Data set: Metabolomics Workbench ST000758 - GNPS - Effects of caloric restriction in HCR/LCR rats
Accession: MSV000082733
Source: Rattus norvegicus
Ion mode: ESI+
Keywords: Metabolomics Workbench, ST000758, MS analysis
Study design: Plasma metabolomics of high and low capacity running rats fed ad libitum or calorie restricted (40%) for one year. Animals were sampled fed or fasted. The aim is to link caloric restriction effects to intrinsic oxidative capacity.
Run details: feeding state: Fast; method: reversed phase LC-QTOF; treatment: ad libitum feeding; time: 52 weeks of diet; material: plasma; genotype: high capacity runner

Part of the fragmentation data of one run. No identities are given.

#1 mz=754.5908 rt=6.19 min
```text
161.135=0.036
184.072=0.086
315.195=0.065
333.207=0.113
335.219=0.076
351.212=0.170
367.338=1.000
368.341=0.045
369.352=0.678
370.355=0.071
371.360=0.056
383.329=0.166
384.335=0.129
385.344=0.084
455.308=0.035
549.495=0.044
571.465=0.178
577.513=0.063
683.523=0.059
695.461=0.169
701.552=0.174
719.565=0.241
732.556=0.061
736.598=0.048
737.550=0.128
737.586=0.038
752.117=0.062
752.174=0.039
```

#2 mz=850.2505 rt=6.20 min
```text
207.033=0.008
221.083=0.008
223.062=0.030
267.001=0.026
281.051=0.061
285.009=0.010
297.082=0.028
299.066=0.015
341.018=0.071
355.070=0.345
359.023=0.020
371.101=0.259
373.082=0.008
415.037=0.016
429.088=0.121
445.119=0.190
463.124=0.010
503.106=0.045
519.142=0.035
577.127=0.037
799.210=0.009
815.209=0.122
815.255=0.008
847.524=0.007
850.250=1.000
```

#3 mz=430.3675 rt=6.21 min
```text
136.077=0.061
138.088=0.008
161.064=0.021
164.070=0.324
165.092=0.013
166.086=0.130
178.089=0.055
189.093=0.009
191.105=0.009
378.267=0.020
379.291=0.029
379.790=0.023
384.334=0.015
400.302=0.037
402.375=0.010
413.327=0.014
430.368=1.000
```

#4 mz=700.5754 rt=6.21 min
```text
119.088=0.049
120.089=0.022
252.267=0.047
264.268=0.392
282.277=0.052
339.292=0.033
369.354=0.047
370.360=0.040
383.331=0.078
384.333=0.100
490.504=0.039
502.497=0.100
504.516=0.041
520.509=0.520
538.516=0.086
665.516=0.025
682.558=1.000
683.426=0.021
683.477=0.268
700.569=0.710
```

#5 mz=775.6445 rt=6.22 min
```text
184.073=0.257
580.535=0.058
717.587=1.000
757.554=0.039
758.569=0.242
```

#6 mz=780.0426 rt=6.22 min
```text
184.074=0.505
185.074=0.045
597.481=0.042
721.476=0.092
758.562=0.779
759.570=1.000
760.570=0.434
```

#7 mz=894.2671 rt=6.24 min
```text
59.063=0.019
184.079=0.187
759.589=0.035
781.557=0.070
806.568=0.249
834.479=0.072
834.518=0.145
876.693=0.297
877.621=0.037
894.271=1.000
```

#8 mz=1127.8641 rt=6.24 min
```text
184.072=0.184
217.164=0.031
219.175=0.123
346.175=0.024
362.174=0.097
383.336=0.032
556.507=0.076
564.339=0.142
580.329=0.030
680.502=0.062
717.588=1.000
718.588=0.114
718.613=0.055
739.573=0.952
740.562=0.035
740.590=0.033
758.566=0.919
759.564=0.565
760.546=0.057
760.581=0.252
769.560=0.027
780.548=0.413
780.584=0.051
781.561=0.083
782.573=0.105
783.584=0.087
799.512=0.057
995.798=0.031
```

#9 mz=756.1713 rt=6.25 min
```text
124.998=0.020
147.116=0.044
161.137=0.029
184.073=1.000
185.079=0.059
227.178=0.021
256.217=0.022
333.204=0.033
334.215=0.028
351.207=0.026
367.307=0.026
367.336=0.244
368.339=0.285
369.353=0.439
370.356=0.210
371.354=0.073
385.354=0.054
692.509=0.036
696.472=0.024
703.562=0.121
718.586=0.024
718.598=0.061
720.555=0.053
721.557=0.037
734.554=0.058
736.595=0.086
736.620=0.025
754.161=0.037
```

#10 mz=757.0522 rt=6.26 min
```text
184.074=0.101
185.077=0.008
367.336=0.050
367.363=0.009
369.350=0.103
370.349=0.028
371.360=0.029
443.258=0.012
458.260=0.014
478.327=0.045
502.329=0.051
516.502=0.011
534.527=0.013
575.501=0.057
599.388=0.020
616.931=0.011
628.928=0.042
664.260=0.009
666.440=0.011
685.539=0.024
696.463=0.021
697.491=0.009
703.582=0.008
704.566=0.013
721.545=0.012
721.576=0.028
754.587=0.011
757.050=1.000
```

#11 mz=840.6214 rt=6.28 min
```text
184.073=0.126
782.568=1.000
808.580=0.029
822.633=0.068
840.621=0.431
```

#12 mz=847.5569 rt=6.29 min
```text
184.074=0.107
185.076=0.025
193.121=0.033
217.159=0.045
219.174=0.247
249.185=0.027
307.116=0.029
346.177=0.040
362.170=0.035
363.180=0.047
369.350=0.041
524.272=0.036
525.284=0.049
564.343=0.101
581.341=0.064
686.374=0.024
742.418=0.027
742.445=0.033
743.450=0.135
758.545=0.030
758.576=0.049
759.574=0.250
760.575=1.000
782.508=0.055
798.495=0.035
799.510=0.516
847.557=0.837
```
